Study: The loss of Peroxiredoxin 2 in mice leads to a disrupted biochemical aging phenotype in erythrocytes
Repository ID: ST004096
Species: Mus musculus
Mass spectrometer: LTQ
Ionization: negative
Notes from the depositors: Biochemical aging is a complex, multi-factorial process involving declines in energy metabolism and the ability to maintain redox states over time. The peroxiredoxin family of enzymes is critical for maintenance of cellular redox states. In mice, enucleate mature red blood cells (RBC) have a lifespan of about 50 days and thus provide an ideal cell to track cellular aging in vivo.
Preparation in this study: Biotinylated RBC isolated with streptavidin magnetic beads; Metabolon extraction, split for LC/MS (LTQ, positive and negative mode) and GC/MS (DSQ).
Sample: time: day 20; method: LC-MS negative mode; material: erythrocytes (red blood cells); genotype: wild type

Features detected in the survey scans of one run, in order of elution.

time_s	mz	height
303	323.5	2.0e3
303	492.5	1.9e3
303	437.7	1.7e3
303	378.2	1.6e3
303	372.6	5.1e3
303	216.5	3.7e3
303	832.7	2.0e3
303	419.0	2.0e3
303	670.3	1.3e3
304	298.3	1.0e4
304	392.4	3.0e3
304	758.1	2.1e3
304	931.3	1.9e3
304	484.5	1.9e3
304	576.4	1.7e3
304	509.3	1.5e3
304	688.2	1.4e3
304	530.5	1.4e3
304	457.1	3.0e3
304	468.6	2.0e3
304	454.7	1.6e3
304	830.6	1.4e3
305	449.1	6.6e3
305	377.2	6.6e3
305	510.3	4.9e3
305	648.2	4.6e3
305	217.3	3.6e3
305	428.7	2.7e3
305	684.2	2.7e3
305	423.4	2.7e3
305	714.1	2.4e3
305	563.5	1.6e3
305	490.4	1.5e3
305	598.4	1.4e3
305	459.4	2.5e3
305	397.2	2.1e3
305	427.3	1.9e3
305	502.6	1.8e3
305	516.3	1.6e3
306	698.2	2.2e3
306	110.2	2.0e3
306	444.0	1.9e3
306	715.6	1.4e3
306	521.4	1.3e3
306	273.9	1.4e4
306	266.4	1.2e4
306	846.2	5.3e3
306	308.6	3.2e3
306	276.1	2.9e3
306	422.6	1.9e3
306	953.5	1.5e3
306	615.4	1.5e3
306	434.1	1.4e3
306	677.3	1.4e3
306	206.3	1.0e4
306	205.2	5.4e3
306	326.3	4.5e3
306	832.4	4.2e3
306	398.5	4.0e3
306	238.3	4.0e3
306	402.4	3.4e3
306	396.5	2.9e3
306	387.5	2.0e3
306	501.1	1.7e3
306	582.1	1.7e3
306	664.0	1.4e3
307	337.2	1.4e4
307	344.2	7.8e3
307	328.5	7.1e3
307	609.4	1.7e3
307	303.6	1.6e3
307	400.6	5.7e3
307	352.5	5.0e3
307	728.2	4.9e3
307	471.3	4.1e3
307	111.1	3.6e3
307	544.3	2.8e3
307	870.1	2.5e3
307	872.3	2.4e3
307	569.4	2.3e3
307	500.0	2.2e3
307	528.3	2.1e3
307	467.7	1.9e3
307	751.2	1.8e3
307	703.2	1.4e3
307	714.8	1.4e3
308	524.8	6.6e3
308	174.3	5.5e3
308	846.5	4.0e3
308	554.6	3.5e3
308	493.1	3.4e3
308	410.9	2.4e3
308	224.5	2.1e3
308	526.6	1.9e3
308	550.4	1.3e3
308	357.1	1.3e4
308	366.5	7.0e3
308	358.2	6.5e3
308	418.9	4.1e3
308	348.5	3.6e3
308	394.1	3.3e3
308	518.2	2.7e3
308	461.4	2.7e3
308	350.5	2.7e3
308	409.0	1.9e3
308	902.7	1.6e3
308	849.0	1.4e3
308	258.3	4.0e3
308	404.6	3.1e3
308	453.9	2.8e3
308	540.1	2.6e3
308	490.6	2.1e3
308	802.2	1.9e3
308	660.1	1.4e3
308	512.4	1.3e3
309	389.3	8.3e3
309	292.2	8.2e3
309	370.7	7.4e3
309	371.5	6.1e3
309	712.5	4.0e3
309	426.5	3.2e3
309	501.4	3.1e3
309	576.1	2.0e3
309	373.0	8.2e3
309	848.3	2.9e3
309	304.2	2.3e3
309	350.0	2.1e3
309	734.2	1.8e3
309	458.2	1.7e3
310	354.4	6.7e3
310	375.9	4.7e3
310	411.4	3.2e3
310	472.4	2.6e3
310	506.3	1.9e3
310	291.2	1.4e4
310	726.2	1.0e4
310	432.2	6.7e3
310	324.7	5.4e3
310	424.3	5.1e3
310	377.1	4.9e3
310	531.4	4.7e3
310	394.4	4.4e3
310	459.7	3.1e3
310	442.8	2.9e3
310	658.3	2.9e3
310	478.6	2.1e3
310	533.4	2.0e3
310	573.1	1.6e3
310	524.3	1.3e3
311	265.3	8.7e3
311	490.5	7.8e3
311	656.2	3.9e3
311	321.8	2.6e3
311	504.3	2.0e3
311	535.4	1.7e3
311	379.3	7.6e3
311	756.3	4.8e3
311	488.2	3.2e3
311	477.6	3.0e3
311	487.3	2.6e3
311	873.2	2.4e3
311	521.2	2.2e3
311	574.9	2.2e3
311	268.5	9.3e3
311	416.2	8.4e3
311	358.0	5.5e3
311	288.2	4.1e3
311	727.2	3.2e3
311	468.1	2.8e3
312	513.3	5.2e3
312	519.5	4.0e3
312	204.2	2.6e3
312	546.5	2.3e3
312	579.8	1.9e3
312	549.3	1.8e3
312	593.9	1.6e3
312	762.6	1.5e3
312	463.4	1.3e4
312	223.2	1.1e4
312	770.3	1.0e4
312	221.2	9.9e3
312	242.4	8.0e3
312	460.9	4.6e3
312	247.2	4.2e3
312	459.4	4.0e3
312	682.4	2.5e3
312	777.2	1.7e3
313	363.0	1.3e4
313	872.2	5.3e3
313	386.3	5.0e3
313	462.2	4.8e3
313	423.9	4.4e3
313	664.0	3.8e3
313	763.9	3.0e3
313	488.7	2.6e3
313	503.2	2.3e3
313	564.5	2.1e3
313	671.2	2.0e3
313	624.3	1.4e3
313	808.1	1.2e4
